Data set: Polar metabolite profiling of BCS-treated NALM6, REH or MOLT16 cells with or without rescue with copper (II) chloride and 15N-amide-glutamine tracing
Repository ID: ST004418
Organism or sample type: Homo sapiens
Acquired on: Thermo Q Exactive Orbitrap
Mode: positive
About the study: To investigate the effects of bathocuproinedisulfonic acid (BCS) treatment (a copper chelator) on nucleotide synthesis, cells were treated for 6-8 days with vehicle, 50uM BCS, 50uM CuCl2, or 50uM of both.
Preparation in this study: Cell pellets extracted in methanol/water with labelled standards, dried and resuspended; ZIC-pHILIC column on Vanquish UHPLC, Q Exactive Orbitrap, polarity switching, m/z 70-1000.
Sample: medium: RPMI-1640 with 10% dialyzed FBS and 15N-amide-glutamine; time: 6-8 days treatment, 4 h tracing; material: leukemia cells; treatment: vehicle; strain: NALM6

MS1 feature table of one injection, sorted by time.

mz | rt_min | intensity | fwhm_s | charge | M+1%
264.054 | 9.64 | 3.1e5 | 15 | - | -
534.100 | 9.64 | 2.8e5 | 10 | - | -
295.112 | 9.64 | 2.4e5 | 10 | - | -
297.587 | 9.64 | 2.0e5 | 10 | - | -
89.071 | 9.64 | 1.5e5 | 31 | - | -
516.152 | 9.66 | 4.1e5 | 19 | - | -
88.022 | 9.66 | 2.5e5 | 32 | - | -
339.106 | 9.66 | 2.2e5 | 9 | - | -
243.005 | 9.66 | 1.8e5 | 12 | - | -
80.049 | 9.66 | 1.5e5 | 12 | - | -
402.140 | 9.69 | 7.0e5 | 19 | - | -
71.073 | 9.69 | 5.6e5 | 6 | - | -
166.026 | 9.69 | 4.8e5 | 15 | - | -
166.063 | 9.69 | 3.3e5 | 13 | - | -
421.109 | 9.69 | 2.9e5 | 13 | - | -
198.053 | 9.69 | 1.7e5 | 10 | - | -
98.071 | 9.71 | 5.9e5 | 9 | - | -
110.057 | 9.71 | 5.6e5 | 15 | - | -
538.135 | 9.71 | 4.5e5 | 16 | - | -
353.107 | 9.71 | 2.5e5 | 13 | - | -
184.007 | 9.73 | 6.2e5 | 15 | - | -
76.041 | 9.73 | 4.5e5 | 19 | - | -
213.099 | 9.73 | 2.5e5 | 40 | - | -
433.330 | 9.73 | 1.9e5 | 9 | - | -
300.090 | 9.73 | 1.9e5 | 12 | - | -
184.050 | 9.76 | 6.9e5 | 13 | - | -
184.099 | 9.76 | 6.8e5 | 16 | - | -
263.048 | 9.76 | 5.6e5 | 15 | - | -
446.067 | 9.76 | 5.6e5 | 13 | - | -
184.054 | 9.76 | 5.5e5 | 18 | - | -
184.093 | 9.76 | 5.1e5 | 15 | - | -
118.079 | 9.76 | 4.2e5 | 47 | - | -
395.159 | 9.76 | 3.9e5 | 12 | - | -
340.026 | 9.76 | 3.7e5 | 23 | - | -
207.059 | 9.76 | 3.3e5 | 19 | - | -
141.066 | 9.76 | 2.9e5 | 7 | - | -
173.201 | 9.76 | 2.6e5 | 29 | - | -
126.055 | 9.76 | 2.5e5 | 23 | - | -
298.095 | 9.76 | 2.4e5 | 15 | - | -
252.087 | 9.76 | 2.1e5 | 12 | - | -
